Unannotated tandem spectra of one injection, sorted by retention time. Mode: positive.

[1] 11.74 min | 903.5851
159.044 34
227.068 100
244.066 32
278.243 90
279.251 44
385.429 43
417.415 57
418.427 52
431.145 31
503.501 32
520.510 33
537.530 32
537.574 30
538.535 34
565.536 42
566.539 41
593.554 32
606.590 31
625.582 41
626.594 37
900.110 33
901.110 60

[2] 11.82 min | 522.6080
161.176 31
184.983 48
196.238 34
253.203 32
265.197 37
271.315 35
298.823 30
317.117 29
353.330 29
362.391 29
412.085 35
417.446 29
455.502 30
455.534 49
462.528 29
476.854 30
489.073 30
494.009 30
494.164 34
519.729 30
520.081 66
520.845 100

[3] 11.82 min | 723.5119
123.110 10
125.097 9
227.065 24
313.350 9
325.366 9
402.429 10
419.491 44
420.480 9
448.133 12
481.470 12
499.494 100
500.502 25
515.513 9
611.668 33
612.686 31
619.620 12
657.739 11
685.784 19
720.826 11
720.903 10
721.635 29
721.842 14

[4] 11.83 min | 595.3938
159.043 69
171.157 55
227.068 62
227.246 45
243.237 42
253.009 42
337.345 53
341.399 45
382.458 42
389.047 40
441.515 49
447.439 43
464.765 42
489.130 41
492.796 100
494.826 41
511.558 43
521.407 40
525.546 53
532.756 53
561.533 40
592.770 40

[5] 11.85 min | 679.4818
227.065 28
244.085 22
257.103 22
263.289 23
375.442 40
380.102 21
424.484 21
429.876 23
437.430 27
442.514 21
455.444 100
456.455 38
457.523 20
529.497 75
538.992 23
567.626 47
568.637 33
596.901 20
614.811 31
663.810 22
677.790 44
677.830 46

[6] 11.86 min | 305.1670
125.096 44
154.145 62
206.206 49
220.080 52
231.195 66
233.233 46
281.270 50
290.352 54
303.263 99
303.302 100
303.338 72

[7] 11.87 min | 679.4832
131.150 18
213.220 19
227.065 33
263.310 21
280.249 27
297.357 18
323.362 21
338.377 52
375.442 69
455.447 100
456.454 47
457.445 25
457.494 18
490.947 20
529.499 86
541.373 18
567.636 44
568.633 25
613.779 30
677.761 24
677.811 31
677.850 55

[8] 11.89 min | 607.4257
70.068 16
131.155 17
133.156 14
138.111 14
152.138 16
191.194 15
218.209 15
229.218 13
236.257 15
246.254 24
247.225 15
266.094 18
267.098 13
267.336 18
279.277 17
280.262 100
281.264 31
507.428 17
577.171 16
604.797 15
605.749 31
605.785 29

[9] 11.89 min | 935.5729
227.061 44
473.468 20
487.462 21
503.498 100
503.656 20
504.504 25
520.516 24
550.529 26
559.551 52
560.543 22
572.553 28
574.544 24
575.551 21
605.590 24
606.584 25
607.567 50
633.616 57
636.616 62
637.638 20
641.579 26
693.636 30
934.039 81

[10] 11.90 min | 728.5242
173.166 21
227.068 32
321.035 23
321.147 23
422.481 21
431.073 22
499.489 23
558.663 21
576.612 23
601.742 26
613.721 21
663.706 21
683.626 23
685.774 22
687.790 24
691.322 21
692.856 23
724.863 100
725.404 35
725.880 52
725.997 27
726.870 36

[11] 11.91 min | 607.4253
143.860 14
165.149 15
194.199 12
201.062 15
218.215 13
227.069 12
246.257 76
247.257 23
248.254 19
280.261 100
281.264 37
282.257 29
350.395 12
471.878 14
533.673 12
561.117 13
604.655 13
604.737 18
604.796 17
605.750 38
605.807 18
605.883 14

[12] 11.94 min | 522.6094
175.054 57
184.974 71
199.217 74
217.038 57
236.086 64
371.365 60
375.398 61
385.370 58
389.051 65
392.953 86
401.248 63
451.419 72
455.542 100
456.388 60
479.746 64
486.065 92
519.575 69
519.611 69
519.839 64
520.529 67
520.683 65
520.842 90

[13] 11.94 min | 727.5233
117.149 28
119.146 99
120.152 29
143.101 27
181.183 30
309.339 32
402.181 28
489.321 27
612.694 35
613.680 30
665.208 32
681.813 28
685.790 65
686.785 32
723.859 39
723.870 47
724.855 87
725.404 38
725.803 53
725.886 100
725.954 35
727.514 32

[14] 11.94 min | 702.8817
159.047 46
165.172 22
198.081 18
209.225 25
227.068 73
271.231 17
283.335 18
307.254 26
363.106 35
364.115 18
431.137 100
499.155 24
559.557 52
560.558 34
619.607 71
620.609 24
639.722 23
657.832 19
658.650 18
699.866 31
700.303 18
702.886 35

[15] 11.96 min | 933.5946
473.470 31
487.457 46
488.462 39
503.495 40
504.499 25
545.528 28
545.535 28
547.539 23
549.524 35
550.532 62
551.541 27
574.543 31
575.550 22
576.557 26
577.572 23
578.580 21
605.582 29
623.589 24
636.611 100
637.617 68
638.616 22
665.625 55

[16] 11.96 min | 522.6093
108.134 55
122.157 50
232.217 47
233.094 45
318.092 47
321.019 50
389.064 57
423.803 65
438.709 47
453.456 48
455.533 47
467.487 52
478.449 55
478.766 45
480.737 48
490.568 64
492.823 100
503.558 62
504.733 52
520.079 60
520.533 60
520.832 67

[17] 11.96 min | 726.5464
109.980 15
119.146 100
187.218 16
271.193 14
301.129 15
311.314 14
397.400 17
499.498 18
500.495 23
503.513 14
538.475 16
547.683 25
611.676 19
641.827 17
681.815 88
682.817 47
683.831 17
685.770 33
686.785 25
722.937 14
723.853 31
724.856 26

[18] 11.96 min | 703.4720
159.044 6
165.172 10
227.067 17
289.325 8
308.254 9
363.109 15
431.129 12
472.463 6
485.475 6
499.154 14
559.549 85
560.557 17
587.557 11
588.565 7
619.601 100
620.601 27
621.621 7
657.802 12
658.817 8
699.966 14
701.747 7
701.884 8

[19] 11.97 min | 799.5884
122.158 99
135.149 26
136.176 24
147.193 26
159.042 42
176.192 23
227.060 100
233.021 24
300.297 26
309.351 26
354.377 31
417.449 25
485.965 24
574.683 27
612.770 24
631.700 42
663.844 37
669.186 24
681.769 25
716.477 24
734.853 28
796.163 28

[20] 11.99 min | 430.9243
108.129 7
115.093 10
137.127 10
151.193 8
159.037 28
160.170 8
213.118 7
227.058 100
227.180 9
228.062 7
229.061 7
261.208 7
261.250 7
266.084 7
293.107 8
295.089 8
361.390 7
363.121 7
365.453 8
397.922 9
427.501 8
428.453 7

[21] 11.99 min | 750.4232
134.177 7
210.200 6
227.058 7
244.236 5
248.251 6
297.326 6
323.287 5
401.373 6
431.126 9
450.400 6
613.762 6
656.649 7
680.802 9
693.765 5
709.713 100
710.711 53
711.708 47
711.850 8
712.713 28
713.713 6
747.939 7
748.825 6

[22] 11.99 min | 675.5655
121.131 4
134.062 4
172.194 4
221.277 4
227.060 5
235.241 5
263.286 20
264.300 4
291.328 5
347.420 4
349.429 6
375.427 37
376.435 7
448.303 4
455.428 100
456.427 13
567.604 35
568.613 6
629.838 5
657.773 7
673.664 4
673.824 5

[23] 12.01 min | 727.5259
119.137 20
127.147 16
159.038 20
168.060 15
363.097 16
385.430 14
393.238 19
494.785 22
499.488 16
594.116 15
611.656 17
663.798 32
663.857 16
685.761 100
686.760 73
688.763 17
723.829 49
724.848 22
724.992 17
725.722 18
725.862 52
725.935 22

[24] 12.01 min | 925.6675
227.056 18
278.236 100
279.235 22
280.236 13
296.250 17
363.096 18
385.414 45
417.401 55
418.395 28
440.412 14
494.798 23
495.809 23
553.494 23
554.495 20
597.500 17
598.506 20
599.465 14
626.572 13
647.552 16
693.735 15
923.006 25
923.436 15

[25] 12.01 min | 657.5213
135.177 46
150.196 100
165.096 46
307.240 61
313.330 41
393.475 41
400.448 41
454.138 47
455.521 54
475.423 52
505.514 41
534.475 44
546.624 76
567.637 50
576.542 45
633.224 48
654.711 41
654.754 58
654.918 68
655.647 95
655.791 97
655.843 57

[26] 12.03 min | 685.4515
136.181 13
176.219 12
217.177 12
219.196 11
262.254 12
305.339 12
313.083 13
374.437 20
448.123 20
456.443 23
501.686 13
515.214 13
531.497 15
531.740 12
616.799 13
619.785 25
681.361 13
681.815 56
682.766 20
682.850 22
682.943 20
683.772 100

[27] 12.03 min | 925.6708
227.067 18
244.065 14
246.254 14
263.287 18
278.243 100
279.247 33
280.247 30
295.275 28
385.423 54
386.422 22
417.413 78
418.420 32
419.425 21
494.807 24
571.516 14
591.557 15
605.541 14
649.554 33
650.581 17
673.770 15
788.229 17
923.026 14

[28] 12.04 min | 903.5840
227.068 59
278.242 24
295.085 26
363.106 27
417.416 29
418.418 46
460.461 23
494.465 27
538.534 29
547.514 27
549.491 34
565.532 49
566.531 25
577.496 26
607.564 39
608.565 29
609.542 100
610.544 45
627.561 55
635.191 33
900.067 25
901.980 23

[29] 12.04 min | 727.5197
227.069 7
685.781 100
686.785 54
687.789 15
688.802 4
703.793 6
723.850 4
724.848 4
724.934 3
725.767 4
725.846 5
725.932 4

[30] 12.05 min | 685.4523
154.152 8
177.200 7
180.196 7
410.814 7
441.542 8
496.532 9
526.775 7
549.715 8
561.977 7
609.576 8
609.713 9
614.803 10
615.799 8
621.379 8
633.176 8
635.226 8
664.795 14
665.780 18
681.880 10
682.859 14
683.778 100
683.881 17

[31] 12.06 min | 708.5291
227.069 6
383.336 5
439.423 27
440.432 13
441.427 8
495.516 100
496.517 38
497.521 5
551.604 51
551.693 6
552.610 32
553.609 10
607.695 19
608.699 11
620.598 5
663.793 72
664.791 22
665.799 8
666.793 5
705.866 5
705.918 4
706.854 6

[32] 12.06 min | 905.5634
227.066 20
245.224 16
363.105 10
517.517 8
521.496 8
533.493 10
549.494 33
550.492 20
567.513 8
568.522 8
577.498 22
609.544 100
610.553 28
611.540 13
625.562 10
626.559 8
627.563 58
628.568 24
635.205 10
887.971 11
903.021 10
904.016 44

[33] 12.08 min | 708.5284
227.062 4
383.331 6
439.420 27
440.421 7
495.511 62
496.515 19
497.520 9
551.605 42
552.603 12
553.608 4
607.693 13
608.702 6
663.783 100
664.784 40
665.790 10
666.799 4

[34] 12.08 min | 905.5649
227.066 15
243.241 7
245.219 16
521.471 7
531.465 6
539.509 7
549.485 34
550.486 16
566.500 7
567.175 8
567.504 11
577.498 15
609.536 100
610.541 41
611.537 8
626.547 11
627.555 55
628.556 19
629.590 8
887.970 14
888.963 8
904.008 19

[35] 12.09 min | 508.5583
133.047 43
169.095 39
244.069 60
305.123 42
328.874 54
349.359 46
373.135 47
421.426 53
435.973 39
438.453 50
441.526 48
454.031 45
464.968 50
466.479 52
469.570 40
471.341 59
471.578 42
487.478 44
500.120 49
505.658 42
505.787 47
506.803 100

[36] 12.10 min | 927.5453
278.237 69
279.242 14
385.416 26
386.415 18
417.403 56
418.408 20
419.422 13
529.464 19
555.464 34
556.475 15
573.489 17
574.491 21
575.486 13
599.481 19
605.537 37
606.537 15
631.515 18
649.536 100
650.544 27
671.749 15
672.754 15
685.768 16

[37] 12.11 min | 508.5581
171.148 67
200.193 44
201.194 39
305.129 49
336.969 48
371.344 49
373.906 58
437.467 100
441.484 39
442.502 55
471.338 51
472.036 35
472.348 45
491.693 44
492.779 45
505.540 38
505.601 43
506.799 35

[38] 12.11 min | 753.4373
94.116 12
159.035 12
357.318 8
408.348 7
424.493 8
448.118 9
479.359 8
491.667 9
495.507 8
499.156 7
683.780 11
685.577 8
685.767 100
686.772 39
687.781 26
688.770 14
689.866 9
709.725 10
710.745 13
711.719 8
751.840 14
751.881 14

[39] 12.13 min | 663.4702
173.175 8
276.243 7
327.232 9
333.349 7
383.329 29
383.386 9
384.328 9
385.419 8
439.417 37
440.418 22
441.432 12
495.507 100
496.511 41
497.516 12
551.594 22
552.605 11
582.669 9
607.683 39
608.681 12
632.728 8
659.829 9
661.815 14

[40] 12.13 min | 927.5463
159.042 11
261.257 24
278.238 40
280.232 12
385.420 21
417.407 30
418.409 19
545.527 11
555.470 46
556.471 17
558.450 11
573.490 35
574.489 31
599.476 23
605.526 22
606.530 27
631.525 14
632.530 14
649.540 100
650.548 38
651.549 12
924.976 11

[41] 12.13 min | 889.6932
159.042 44
181.134 46
226.198 24
227.063 100
227.200 23
228.070 25
229.178 28
229.216 23
229.254 29
240.179 33
348.374 22
377.454 28
409.440 24
463.513 22
494.806 22
521.607 23
560.156 26
585.724 35
671.828 29
685.779 34
887.915 38
888.018 28

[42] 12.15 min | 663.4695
138.105 13
165.140 12
227.068 11
307.260 12
327.241 14
363.358 11
383.329 21
384.327 12
439.419 50
440.426 16
495.515 100
496.512 30
551.592 26
552.607 18
553.610 12
607.685 43
608.692 14
617.672 11
660.800 13
660.858 13
661.653 11
661.915 13

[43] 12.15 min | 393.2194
133.060 46
159.039 40
200.170 33
227.063 100
306.315 45
323.282 46
390.454 38

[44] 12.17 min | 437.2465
134.088 67
167.113 61
273.190 75
278.246 54
300.191 54
305.295 50
312.236 79
316.299 57
369.303 50
371.342 67
371.356 100
373.423 61
389.366 65
434.423 49
435.352 54
435.389 54
435.445 96
435.477 54
435.528 53

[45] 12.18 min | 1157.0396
122.156 5
182.124 6
271.181 5
312.243 6
373.429 5
380.105 5
397.428 5
442.155 5
492.510 5
494.810 100
495.813 51
499.521 5
634.495 8
639.598 6
646.516 7
687.538 5
852.243 5
912.903 5
949.955 7
949.976 6
1062.967 7
1137.836 5

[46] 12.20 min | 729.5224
248.268 33
249.269 8
433.409 16
434.417 5
451.425 8
685.768 100
686.770 69
687.770 23
688.771 6
726.829 6
727.816 19

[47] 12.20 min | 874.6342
215.240 14
217.211 92
218.211 15
227.060 17
233.255 15
264.254 15
395.440 16
455.535 17
471.355 16
479.479 14
507.524 14
533.508 35
592.568 14
593.561 18
594.569 24
618.673 100
619.677 35
620.687 14
871.931 16
871.999 34
872.096 17
872.996 26

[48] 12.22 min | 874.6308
217.210 17
227.062 13
363.364 8
364.352 10
441.513 7
460.443 7
473.508 7
491.514 9
507.523 7
533.510 16
559.534 7
559.714 8
592.550 11
593.563 22
594.557 10
618.669 100
619.678 39
620.677 8
737.207 8
871.988 30
872.989 16
873.110 8

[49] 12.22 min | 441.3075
189.092 50
239.271 54
304.306 54
307.354 53
353.417 58
371.340 32
372.327 51
372.365 43
399.399 58
399.443 63
408.795 50
410.469 80
438.452 97
438.683 100
438.997 50
439.373 51
439.459 66
439.527 67
439.699 37

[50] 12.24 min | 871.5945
159.038 7
198.250 6
227.066 26
264.243 10
265.264 6
268.293 7
363.372 9
364.345 7
455.489 6
455.530 7
473.526 6
490.530 10
491.521 9
533.508 12
567.588 7
580.585 9
592.541 17
593.563 29
594.562 10
618.671 100
619.673 37
620.684 10

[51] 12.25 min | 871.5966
159.039 9
227.063 20
237.203 6
246.228 6
363.356 10
364.349 6
365.340 5
377.423 5
395.432 9
441.508 7
491.516 7
533.510 14
534.498 8
559.524 5
592.543 11
593.561 26
594.566 15
618.670 100
619.675 30
620.681 9
795.963 4
870.074 6

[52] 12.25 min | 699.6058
120.144 22
159.043 39
227.061 56
269.173 21
271.198 20
295.087 26
388.478 23
431.122 100
470.918 20
477.918 25
499.142 40
567.151 53
567.187 33
635.197 25
681.896 23
682.887 20
695.827 46
696.815 29
696.910 33
696.979 25
697.791 41
697.933 28

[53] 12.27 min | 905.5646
227.060 39
363.103 25
460.441 38
520.489 19
521.502 19
522.497 23
549.479 30
577.492 22
593.562 18
606.571 19
609.525 78
610.526 42
618.665 19
625.587 22
626.535 25
627.549 42
628.537 32
635.179 25
635.591 20
871.974 18
886.976 20
903.992 100

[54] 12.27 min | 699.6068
115.085 20
133.148 21
148.070 23
159.037 21
189.155 22
198.073 23
227.061 100
289.337 19
307.342 20
345.418 20
351.342 22
431.121 95
459.652 24
499.140 40
565.771 21
614.719 19
666.756 20
696.968 49
697.756 31
697.828 50
697.891 21
697.970 35

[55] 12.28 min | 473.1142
116.108 33
167.157 13
172.201 20
173.206 11
206.203 14
226.005 10
227.056 11
261.269 10
266.100 17
288.166 15
297.172 10
331.305 11
336.282 15
345.292 12
389.321 9
405.357 10
411.489 11
470.522 10
471.330 100
471.390 12
471.429 10
471.509 14

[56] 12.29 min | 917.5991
227.061 43
477.493 21
494.805 23
531.497 49
537.494 23
559.504 31
565.509 25
591.542 100
592.545 42
607.552 23
659.595 24
677.626 74
691.640 24
811.966 22
812.960 24
832.943 26
855.955 60
856.963 24
857.951 95
914.193 26
915.620 26
915.948 66

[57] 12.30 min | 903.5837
227.061 45
460.446 52
493.494 47
505.474 36
506.487 36
519.488 69
520.496 100
521.493 50
548.533 36
549.538 29
606.575 90
607.583 52
609.528 64
610.532 30
618.668 33
626.543 33
627.549 31
636.602 35
703.690 30
885.986 31
886.981 30
902.042 34

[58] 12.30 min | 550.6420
130.046 10
227.063 9
300.230 10
371.393 9
377.458 10
421.464 9
481.506 14
482.309 9
482.457 11
482.502 10
492.768 9
493.788 8
503.493 9
508.670 10
508.790 100
509.789 16
510.620 9
518.583 15
547.731 12
548.619 9
548.874 14
549.071 9

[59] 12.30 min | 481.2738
139.174 15
149.094 19
196.159 17
227.052 14
244.053 16
297.296 16
355.364 18
413.337 16
415.367 19
441.503 100
442.510 25
443.461 18
445.474 20
446.500 16
447.488 15
451.408 15
466.756 15
478.556 19
478.666 16
478.751 23
479.490 15
479.538 21

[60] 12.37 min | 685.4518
159.044 10
215.190 13
227.062 25
250.219 11
271.287 9
284.261 11
341.364 9
374.438 13
387.451 13
419.421 10
448.117 9
497.953 9
519.695 10
545.511 10
597.595 9
638.944 10
680.456 10
681.863 12
682.721 15
682.873 13
683.471 11
683.771 100

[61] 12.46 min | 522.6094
171.114 49
181.173 42
207.140 53
217.220 47
222.276 44
268.067 50
278.245 61
305.139 42
318.057 50
321.027 50
327.380 44
386.337 44
430.444 48
455.402 43
455.536 88
457.158 45
464.760 55
465.774 52
477.534 47
519.610 46
519.665 55
520.854 100

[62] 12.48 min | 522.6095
254.105 23
256.267 22
259.199 32
286.973 24
290.005 23
301.037 21
320.946 25
330.936 21
364.156 29
441.410 22
453.269 23
455.037 22
481.020 24
485.416 24
488.436 25
490.430 29
512.588 22
518.759 23
519.460 29
519.975 23
520.470 57
520.704 100

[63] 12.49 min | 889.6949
227.008 38
291.256 19
305.210 25
309.285 25
363.037 18
448.014 20
466.655 22
521.382 19
549.385 46
550.386 21
591.406 22
592.405 21
608.414 47
609.419 50
610.422 25
643.617 20
661.636 41
662.638 37
685.661 24
769.760 22
787.756 59
887.787 100

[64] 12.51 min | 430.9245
139.041 4
148.077 5
150.130 5
158.967 17
159.969 4
208.951 3
226.954 100
227.957 12
228.947 4
248.146 5
295.945 4
311.295 6
362.926 7
365.266 7
367.233 5
371.144 4
417.218 4
428.273 4
428.369 4
429.183 4
429.248 5
429.312 14

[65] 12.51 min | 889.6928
226.953 42
377.161 25
380.155 23
456.273 20
467.529 26
501.352 28
503.278 20
531.248 26
548.261 31
549.244 27
591.258 66
592.257 41
602.420 20
608.262 26
609.271 100
610.271 94
661.478 53
685.466 21
769.554 28
787.570 29
788.577 25
887.570 100

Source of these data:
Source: Cyanobacteria
MS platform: maXis
Preparation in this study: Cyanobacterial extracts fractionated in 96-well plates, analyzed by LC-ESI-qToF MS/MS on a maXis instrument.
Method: LC-ESI-qToF MS/MS, maXis
Dataset: Cyanobacteria
